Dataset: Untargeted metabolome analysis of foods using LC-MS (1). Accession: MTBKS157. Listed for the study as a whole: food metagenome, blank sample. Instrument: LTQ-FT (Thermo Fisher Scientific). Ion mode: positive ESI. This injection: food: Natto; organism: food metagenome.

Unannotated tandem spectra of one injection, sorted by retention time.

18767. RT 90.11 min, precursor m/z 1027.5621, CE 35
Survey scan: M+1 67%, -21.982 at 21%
{"masses": [554.430, 568.276, 596.873, 662.599, 697.367, 727.452, 860.635, 884.281, 891.862, 895.481, 939.323, 940.876, 951.634],
 "heights": [345, 571, 641, 263, 132, 344, 225, 655, 812, 393, 1000, 206, 474]}

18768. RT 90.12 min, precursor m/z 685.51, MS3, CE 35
{"masses": [211.526, 227.115, 279.424, 281.022, 295.217, 325.061, 328.264, 354.480, 360.291, 395.237, 423.124, 437.353, 441.363, 454.949, 455.601, 459.267, 508.240, 509.531, 523.332, 526.188, 536.329, 554.310, 568.249, 572.675, 621.234, 632.128, 649.453, 667.495],
 "heights": [70, 134, 84, 103, 75, 59, 127, 97, 181, 219, 344, 47, 1000, 285, 158, 304, 163, 108, 46, 170, 223, 881, 140, 53, 46, 59, 122, 303]}

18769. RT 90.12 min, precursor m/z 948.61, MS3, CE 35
{"masses": [377.007, 383.869, 396.327, 508.304, 522.288, 526.132, 543.322, 554.789, 589.360, 606.505, 607.273, 667.470, 683.737, 704.306, 718.852, 719.465, 720.708, 744.153, 789.165, 789.827, 807.362, 817.559, 835.273, 849.917, 861.779, 903.448, 920.417, 930.679],
 "heights": [120, 117, 79, 88, 69, 70, 75, 122, 594, 89, 121, 1000, 72, 284, 299, 227, 425, 93, 136, 68, 90, 472, 281, 165, 93, 185, 104, 399]}

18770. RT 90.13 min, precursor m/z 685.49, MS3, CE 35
{"masses": [199.281, 200.796, 281.104, 310.264, 326.251, 342.182, 360.229, 409.193, 411.528, 413.059, 423.236, 441.405, 455.491, 491.289, 508.359, 509.328, 536.115, 554.361, 568.536, 578.713, 598.918, 639.439, 649.326, 667.379],
 "heights": [32, 42, 88, 68, 214, 132, 117, 44, 39, 87, 92, 1000, 73, 114, 627, 164, 767, 617, 61, 77, 39, 265, 124, 61]}

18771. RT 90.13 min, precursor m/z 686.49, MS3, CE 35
{"masses": [228.927, 315.187, 326.104, 328.025, 353.193, 361.204, 395.373, 396.183, 409.915, 413.441, 423.053, 423.964, 441.400, 442.367, 455.006, 460.350, 481.836, 526.368, 527.504, 536.151, 537.311, 553.366, 554.139, 554.755, 555.375, 569.356, 573.050, 668.440],
 "heights": [332, 146, 224, 315, 197, 338, 493, 178, 144, 123, 497, 956, 750, 1000, 122, 376, 441, 131, 521, 821, 635, 97, 498, 276, 304, 189, 213, 538]}

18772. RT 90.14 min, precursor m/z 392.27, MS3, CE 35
{"masses": [129.984, 132.773, 191.156, 245.281, 261.298, 263.326, 268.159, 291.382, 319.962, 328.465, 329.297, 346.186, 364.390, 374.293],
 "heights": [16, 28, 16, 161, 14, 426, 16, 40, 14, 12, 63, 134, 1000, 222]}

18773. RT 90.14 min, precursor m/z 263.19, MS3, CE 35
{"masses": [81.244, 93.112, 96.910, 105.056, 106.857, 109.074, 111.298, 121.073, 124.804, 133.077, 135.044, 137.120, 142.953, 149.257, 150.984, 162.922, 165.102, 175.438, 177.067, 180.766, 188.418, 189.086, 192.911, 217.115, 243.203, 245.300],
 "heights": [20, 15, 21, 123, 35, 70, 72, 140, 18, 34, 75, 30, 26, 40, 58, 152, 46, 39, 22, 34, 22, 56, 50, 44, 82, 1000]}

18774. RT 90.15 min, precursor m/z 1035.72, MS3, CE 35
{"masses": [394.808, 409.653, 429.484, 536.456, 559.651, 576.478, 595.178, 667.692, 668.503, 685.711, 686.661, 693.229, 696.408, 728.683, 760.488, 763.618, 773.779, 789.403, 791.375, 807.388, 809.636, 886.794, 904.723, 905.489, 922.247, 990.651, 1007.658, 1017.725],
 "heights": [83, 80, 283, 113, 77, 144, 202, 349, 136, 365, 195, 158, 78, 79, 103, 164, 127, 140, 118, 141, 230, 119, 119, 233, 77, 112, 173, 1000]}

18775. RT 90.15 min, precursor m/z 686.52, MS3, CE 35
{"masses": [229.155, 230.133, 324.196, 327.871, 329.176, 339.189, 341.224, 361.392, 395.285, 396.255, 423.245, 423.937, 424.556, 438.244, 441.145, 442.384, 456.161, 460.162, 508.578, 509.215, 519.514, 523.247, 527.495, 536.974, 537.588, 555.561, 650.082, 668.538],
 "heights": [117, 114, 122, 121, 196, 78, 134, 242, 258, 94, 107, 358, 241, 391, 342, 756, 91, 309, 336, 157, 406, 207, 1000, 243, 563, 266, 246, 280]}

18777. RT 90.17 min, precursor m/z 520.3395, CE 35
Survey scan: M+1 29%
{"masses": [184.000, 184.973, 502.432, 503.441],
 "heights": [241, 17, 1000, 684]}

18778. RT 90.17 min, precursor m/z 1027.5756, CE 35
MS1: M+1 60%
{"masses": [435.168, 470.276, 573.523, 585.488, 604.244, 608.819, 667.460, 684.613, 686.881, 749.250, 756.603, 766.511, 782.312, 783.556, 815.406, 840.359, 847.545, 878.456, 879.484, 886.800, 923.346, 937.470, 939.783, 942.221, 951.955, 979.815, 1008.738, 1009.664],
 "heights": [104, 71, 98, 678, 167, 197, 55, 55, 165, 81, 66, 272, 91, 162, 92, 147, 71, 81, 245, 107, 88, 62, 199, 108, 70, 145, 1000, 578]}

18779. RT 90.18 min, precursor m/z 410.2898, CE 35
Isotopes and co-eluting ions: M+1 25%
{"masses": [129.993, 147.979, 196.153, 245.230, 263.246, 326.294, 346.279, 364.356, 374.411, 379.235, 392.285],
 "heights": [167, 346, 11, 152, 480, 14, 37, 252, 36, 17, 1000]}

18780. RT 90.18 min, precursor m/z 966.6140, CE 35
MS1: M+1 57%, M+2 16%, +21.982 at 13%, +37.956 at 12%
{"masses": [395.276, 413.294, 508.199, 526.253, 527.282, 554.409, 555.440, 607.287, 625.338, 626.364, 649.335, 667.412, 668.442, 685.454, 686.426, 722.981, 738.539, 739.481, 740.248, 807.442, 808.509, 835.427, 836.445, 853.474, 854.454, 931.494, 948.545, 949.512],
 "heights": [45, 58, 68, 108, 61, 77, 69, 83, 75, 37, 37, 124, 66, 1000, 762, 63, 49, 67, 49, 105, 112, 195, 199, 120, 147, 44, 367, 479]}

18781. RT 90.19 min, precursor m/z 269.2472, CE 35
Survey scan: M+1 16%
{"masses": [123.159, 136.978, 142.992, 149.149, 156.926, 163.207, 171.066, 177.054, 185.026, 199.152, 213.098, 227.087, 251.178],
 "heights": [11, 21, 24, 11, 46, 16, 71, 19, 98, 95, 32, 22, 1000]}

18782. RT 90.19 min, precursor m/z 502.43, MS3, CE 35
{"masses": [163.008, 181.025, 245.124, 263.233, 289.291, 307.409, 443.300, 444.352],
 "heights": [24, 12, 19, 16, 18, 25, 1000, 182]}

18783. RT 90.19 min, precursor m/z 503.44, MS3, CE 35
{"masses": [161.942, 162.992, 172.999, 180.796, 185.040, 220.519, 223.174, 249.100, 264.515, 367.359, 443.331, 444.242],
 "heights": [11, 26, 22, 11, 26, 10, 11, 13, 28, 15, 79, 1000]}

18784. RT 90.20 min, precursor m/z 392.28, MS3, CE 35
{"masses": [102.686, 129.922, 133.327, 179.387, 212.019, 245.060, 263.277, 311.379, 328.704, 329.489, 346.362, 347.389, 364.401, 374.332],
 "heights": [55, 66, 14, 14, 25, 108, 615, 17, 52, 13, 167, 16, 1000, 159]}

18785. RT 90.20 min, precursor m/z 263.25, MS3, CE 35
{"masses": [92.909, 95.004, 104.930, 118.877, 123.034, 124.974, 132.927, 134.997, 137.230, 147.247, 149.246, 151.122, 161.305, 163.072, 167.163, 175.130, 176.879, 181.012, 189.227, 207.268, 221.184, 245.247],
 "heights": [176, 57, 23, 166, 57, 47, 62, 164, 94, 167, 71, 220, 159, 288, 101, 148, 25, 109, 174, 25, 35, 1000]}

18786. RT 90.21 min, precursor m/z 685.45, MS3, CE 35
{"masses": [188.087, 236.837, 296.151, 326.427, 328.452, 340.393, 342.054, 395.213, 396.234, 411.500, 441.381, 454.791, 481.169, 508.407, 525.936, 536.372, 554.336, 568.423, 604.321, 621.551, 667.546],
 "heights": [35, 113, 182, 109, 55, 53, 42, 228, 142, 198, 1000, 44, 72, 126, 122, 300, 378, 131, 142, 125, 111]}

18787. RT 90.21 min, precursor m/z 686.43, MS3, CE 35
{"masses": [201.170, 227.077, 228.069, 229.079, 328.117, 329.177, 342.226, 343.023, 360.345, 395.117, 396.255, 423.320, 424.198, 441.497, 442.262, 456.235, 459.409, 460.289, 508.558, 509.658, 510.378, 527.355, 536.350, 537.202, 554.243, 555.310, 573.345, 668.542],
 "heights": [129, 177, 118, 119, 105, 236, 142, 122, 121, 305, 280, 314, 208, 1000, 963, 575, 228, 107, 278, 96, 196, 200, 329, 297, 412, 428, 182, 124]}

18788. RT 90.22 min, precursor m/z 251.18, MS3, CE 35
{"masses": [94.789, 109.054, 110.995, 120.992, 136.938, 139.028, 148.482, 149.194, 151.152, 163.085, 177.145, 179.022, 181.096, 205.330, 209.382, 233.174],
 "heights": [16, 36, 18, 20, 49, 19, 11, 38, 21, 34, 45, 14, 15, 10, 13, 1000]}

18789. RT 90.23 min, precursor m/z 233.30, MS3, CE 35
{"masses": [78.856, 80.989, 82.972, 92.772, 94.935, 97.131, 106.886, 110.921, 121.068, 123.034, 135.124, 136.890, 149.089, 151.158, 163.150, 173.092, 175.322, 177.161, 181.393, 191.175, 205.287],
 "heights": [129, 90, 46, 79, 338, 31, 165, 56, 56, 318, 376, 93, 722, 192, 1000, 62, 76, 596, 178, 587, 92]}

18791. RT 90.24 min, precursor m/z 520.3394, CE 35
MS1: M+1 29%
{"masses": [184.002, 502.438, 503.475],
 "heights": [159, 1000, 281]}

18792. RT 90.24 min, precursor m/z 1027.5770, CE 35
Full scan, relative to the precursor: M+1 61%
{"masses": [391.413, 564.294, 627.613, 634.505, 648.341, 664.276, 667.260, 671.413, 673.357, 702.594, 815.790, 822.635, 833.020, 873.305, 886.906, 895.507, 928.834, 938.052, 953.831, 968.694, 972.425, 1008.521, 1009.418],
 "heights": [119, 101, 156, 102, 290, 284, 67, 251, 250, 247, 489, 112, 208, 254, 144, 303, 301, 215, 110, 292, 566, 450, 1000]}

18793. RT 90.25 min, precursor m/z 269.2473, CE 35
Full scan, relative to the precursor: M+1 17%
{"masses": [112.930, 128.994, 136.841, 139.130, 143.003, 149.145, 153.118, 156.978, 163.111, 167.140, 168.940, 171.096, 185.092, 199.075, 209.212, 213.061, 227.111, 233.252, 251.202],
 "heights": [11, 12, 11, 14, 23, 10, 15, 51, 10, 13, 12, 54, 93, 94, 11, 50, 19, 205, 1000]}

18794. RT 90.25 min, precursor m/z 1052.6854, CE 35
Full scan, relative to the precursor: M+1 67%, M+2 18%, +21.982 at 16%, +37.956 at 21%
{"masses": [368.174, 441.243, 481.095, 526.195, 536.362, 554.446, 570.425, 576.443, 594.459, 612.613, 649.283, 667.337, 675.376, 685.405, 693.469, 711.466, 772.457, 790.525, 808.491, 824.807, 875.634, 893.442, 903.563, 921.524, 939.636, 1007.683, 1016.474, 1034.659],
 "heights": [36, 84, 56, 49, 40, 49, 35, 44, 134, 52, 42, 78, 49, 995, 101, 46, 30, 53, 95, 60, 38, 77, 133, 326, 95, 37, 129, 1000]}

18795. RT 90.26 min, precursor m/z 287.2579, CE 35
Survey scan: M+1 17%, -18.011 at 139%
{"masses": [142.132, 154.090, 160.003, 161.135, 170.195, 174.215, 175.028, 183.001, 183.905, 202.207, 227.053, 230.027, 239.173, 241.111, 251.276, 252.224, 258.928, 260.112, 269.214, 270.041, 278.093, 278.795],
 "heights": [48, 61, 32, 42, 25, 33, 77, 87, 83, 45, 39, 67, 84, 45, 25, 34, 75, 45, 1000, 121, 136, 553]}

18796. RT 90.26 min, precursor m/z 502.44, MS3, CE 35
{"masses": [162.951, 181.024, 307.322, 443.276, 444.379],
 "heights": [25, 16, 20, 1000, 116]}

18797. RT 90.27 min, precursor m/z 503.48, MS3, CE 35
{"masses": [151.034, 163.354, 166.231, 175.175, 176.764, 181.058, 206.387, 246.137, 320.490, 443.321, 444.383, 459.320],
 "heights": [13, 12, 25, 21, 13, 15, 18, 26, 20, 137, 1000, 12]}

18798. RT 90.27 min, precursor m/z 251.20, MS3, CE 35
{"masses": [80.894, 94.987, 96.870, 108.947, 123.117, 124.991, 126.894, 135.088, 136.999, 139.075, 149.107, 151.081, 152.915, 163.098, 165.058, 177.158, 191.129, 233.206],
 "heights": [15, 17, 17, 10, 31, 17, 11, 29, 40, 14, 54, 16, 18, 77, 17, 66, 19, 1000]}

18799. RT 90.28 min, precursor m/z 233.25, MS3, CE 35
{"masses": [81.014, 91.062, 93.259, 101.296, 107.009, 121.084, 122.915, 135.002, 136.832, 149.120, 151.080, 163.139, 177.124, 191.082, 205.313],
 "heights": [29, 49, 75, 26, 62, 403, 36, 368, 40, 428, 146, 1000, 915, 257, 76]}

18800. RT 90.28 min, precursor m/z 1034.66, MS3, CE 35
{"masses": [332.296, 437.051, 459.397, 554.442, 594.372, 657.632, 659.288, 667.492, 685.459, 742.633, 760.516, 762.213, 762.831, 772.187, 788.983, 790.579, 808.301, 875.828, 885.880, 900.764, 901.586, 903.477, 917.708, 919.518, 921.496, 922.110, 1006.714, 1016.717],
 "heights": [197, 106, 83, 183, 262, 68, 129, 451, 561, 146, 163, 401, 247, 102, 95, 1000, 251, 303, 68, 106, 264, 268, 201, 142, 244, 188, 95, 581]}

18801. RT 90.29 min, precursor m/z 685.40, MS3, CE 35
{"masses": [200.947, 227.123, 228.846, 269.237, 297.194, 315.064, 325.072, 325.863, 328.284, 340.336, 342.220, 360.165, 394.778, 395.511, 423.193, 439.265, 441.355, 455.184, 459.288, 508.298, 522.561, 526.301, 536.325, 554.428, 568.509, 621.911, 639.121, 649.558],
 "heights": [75, 283, 42, 90, 140, 124, 39, 133, 107, 43, 103, 72, 269, 179, 129, 33, 1000, 234, 219, 220, 63, 73, 303, 708, 175, 61, 108, 157]}

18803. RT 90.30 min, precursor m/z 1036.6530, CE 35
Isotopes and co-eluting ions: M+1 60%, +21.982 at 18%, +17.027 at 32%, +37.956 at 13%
{"masses": [352.241, 423.195, 441.395, 465.359, 483.264, 536.420, 554.419, 560.388, 570.430, 572.347, 578.250, 659.419, 667.496, 677.307, 685.442, 691.252, 745.594, 774.365, 790.598, 792.330, 808.390, 859.623, 877.441, 887.479, 905.455, 1000.655, 1008.640, 1018.490],
 "heights": [33, 27, 122, 86, 22, 41, 55, 66, 40, 22, 178, 130, 102, 244, 1000, 25, 26, 24, 29, 72, 36, 54, 173, 97, 254, 36, 27, 756]}

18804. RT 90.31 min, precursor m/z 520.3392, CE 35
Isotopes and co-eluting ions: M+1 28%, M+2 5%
{"masses": [184.078, 185.134, 502.416, 503.426],
 "heights": [187, 16, 1000, 417]}

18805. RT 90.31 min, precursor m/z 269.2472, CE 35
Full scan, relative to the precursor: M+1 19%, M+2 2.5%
{"masses": [129.019, 136.911, 143.040, 153.120, 157.073, 163.134, 167.085, 171.053, 185.041, 199.151, 213.107, 227.050, 233.222, 251.202],
 "heights": [10, 14, 23, 19, 46, 13, 15, 60, 95, 95, 73, 18, 227, 1000]}

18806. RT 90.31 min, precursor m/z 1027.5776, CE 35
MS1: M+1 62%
{"masses": [395.156, 396.254, 459.702, 490.662, 526.602, 552.693, 611.818, 636.632, 670.299, 684.379, 685.693, 686.392, 701.934, 718.469, 721.718, 749.518, 782.651, 786.633, 800.581, 815.359, 855.671, 898.121, 911.510, 938.367, 956.172, 1008.572, 1009.959, 1015.454],
 "heights": [158, 490, 459, 207, 208, 214, 153, 144, 506, 332, 606, 200, 275, 156, 156, 152, 385, 233, 161, 433, 272, 686, 293, 396, 673, 513, 1000, 197]}

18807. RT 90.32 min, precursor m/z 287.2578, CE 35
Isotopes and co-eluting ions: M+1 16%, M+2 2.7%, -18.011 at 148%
{"masses": [105.084, 115.947, 127.934, 129.077, 147.079, 154.154, 184.016, 186.147, 199.091, 224.016, 227.188, 229.068, 230.987, 239.062, 241.272, 242.946, 250.154, 251.086, 258.855, 269.194, 270.224, 272.240, 273.093, 278.270],
 "heights": [128, 75, 132, 38, 119, 87, 81, 75, 26, 44, 46, 38, 25, 183, 220, 69, 102, 23, 35, 1000, 269, 59, 33, 842]}

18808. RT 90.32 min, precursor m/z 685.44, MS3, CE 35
{"masses": [201.193, 227.250, 229.007, 296.309, 326.001, 328.251, 342.197, 352.338, 395.325, 396.280, 413.196, 423.146, 437.356, 441.290, 453.353, 455.148, 459.531, 491.101, 508.138, 523.984, 536.218, 554.422, 568.488, 572.483, 631.332, 639.574, 649.256, 667.370],
 "heights": [55, 45, 140, 45, 36, 109, 124, 37, 286, 32, 63, 97, 55, 1000, 61, 70, 133, 39, 346, 38, 255, 648, 61, 211, 33, 40, 59, 169]}

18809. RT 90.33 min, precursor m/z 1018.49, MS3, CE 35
{"masses": [324.342, 353.291, 421.528, 447.265, 465.310, 554.219, 559.666, 560.867, 564.933, 578.392, 641.563, 648.821, 659.662, 667.450, 727.376, 745.149, 774.970, 776.736, 789.531, 792.328, 859.542, 887.611, 905.523, 939.758, 973.565, 997.263, 999.994, 1001.013],
 "heights": [116, 186, 104, 776, 167, 125, 123, 187, 94, 94, 87, 214, 240, 580, 130, 258, 178, 337, 1000, 92, 229, 432, 306, 107, 237, 157, 322, 113]}

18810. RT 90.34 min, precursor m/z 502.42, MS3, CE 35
{"masses": [163.069, 181.068, 263.430, 307.277, 319.318, 443.306, 444.344],
 "heights": [20, 23, 12, 18, 13, 1000, 184]}

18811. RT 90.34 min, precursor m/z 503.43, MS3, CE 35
{"masses": [163.104, 180.935, 320.204, 443.434, 444.311],
 "heights": [12, 16, 20, 246, 1000]}

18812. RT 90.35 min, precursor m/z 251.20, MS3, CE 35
{"masses": [80.959, 95.027, 96.947, 109.106, 110.872, 123.107, 135.062, 137.035, 148.992, 151.005, 163.209, 165.135, 177.156, 179.243, 181.131, 191.151, 205.052, 233.183],
 "heights": [10, 15, 13, 16, 14, 33, 27, 25, 57, 19, 69, 20, 63, 10, 12, 11, 14, 1000]}

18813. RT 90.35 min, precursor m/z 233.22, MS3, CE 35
{"masses": [80.883, 95.431, 105.116, 106.878, 110.696, 120.971, 122.993, 124.882, 135.131, 137.211, 138.667, 147.306, 149.136, 151.175, 163.134, 177.190, 191.075, 205.270],
 "heights": [23, 60, 29, 160, 71, 273, 311, 23, 725, 62, 69, 26, 1000, 116, 471, 617, 188, 43]}

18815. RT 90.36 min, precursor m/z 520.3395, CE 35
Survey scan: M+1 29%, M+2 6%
{"masses": [184.058, 502.415, 503.032],
 "heights": [143, 1000, 10]}

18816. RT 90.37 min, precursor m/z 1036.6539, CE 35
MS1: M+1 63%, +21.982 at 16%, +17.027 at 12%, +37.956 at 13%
{"masses": [395.208, 423.074, 441.317, 447.158, 465.241, 536.118, 550.407, 554.365, 560.232, 570.338, 572.274, 578.351, 596.322, 659.369, 667.484, 677.284, 685.394, 745.452, 774.481, 792.274, 808.582, 877.443, 905.468, 990.560, 1000.323, 1008.680, 1017.976, 1018.638],
 "heights": [25, 40, 122, 23, 80, 41, 37, 39, 52, 36, 21, 137, 41, 59, 89, 187, 1000, 26, 23, 90, 24, 86, 311, 32, 42, 23, 79, 757]}

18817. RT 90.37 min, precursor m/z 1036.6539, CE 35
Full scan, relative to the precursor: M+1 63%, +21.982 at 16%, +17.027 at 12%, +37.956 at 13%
{"masses": [352.196, 441.332, 442.297, 537.335, 554.418, 555.608, 560.375, 578.296, 579.264, 659.207, 660.493, 668.411, 677.283, 678.298, 685.427, 686.554, 792.375, 793.308, 809.528, 877.611, 878.401, 888.292, 904.843, 905.526, 906.505, 1001.395, 1018.786, 1019.550],
 "heights": [84, 157, 54, 67, 67, 66, 66, 233, 236, 83, 51, 121, 163, 235, 1000, 974, 62, 107, 61, 49, 209, 54, 70, 100, 342, 49, 301, 937]}

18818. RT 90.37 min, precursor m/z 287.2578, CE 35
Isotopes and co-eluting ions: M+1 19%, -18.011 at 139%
{"masses": [112.039, 132.150, 146.955, 167.014, 213.254, 217.121, 224.757, 241.271, 242.942, 245.273, 259.040, 269.167, 278.706],
 "heights": [45, 104, 28, 47, 86, 84, 60, 215, 44, 80, 82, 1000, 790]}

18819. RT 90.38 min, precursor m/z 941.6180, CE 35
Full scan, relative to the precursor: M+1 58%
{"masses": [287.029, 441.193, 466.266, 467.464, 557.512, 568.552, 571.852, 572.470, 593.441, 595.443, 596.504, 631.408, 645.728, 647.452, 694.923, 695.628, 705.431, 775.496, 776.135, 817.321, 853.727, 863.958, 876.734, 895.939, 909.803, 922.220, 923.430],
 "heights": [44, 93, 46, 29, 66, 63, 19, 1000, 136, 41, 206, 92, 29, 93, 671, 871, 84, 75, 82, 102, 75, 79, 65, 29, 225, 18, 454]}

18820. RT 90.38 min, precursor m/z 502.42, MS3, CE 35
{"masses": [162.864, 301.378, 307.268, 443.326],
 "heights": [21, 12, 15, 1000]}

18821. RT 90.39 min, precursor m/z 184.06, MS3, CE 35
{"masses": [85.999, 124.975, 165.969],
 "heights": [1000, 267, 22]}
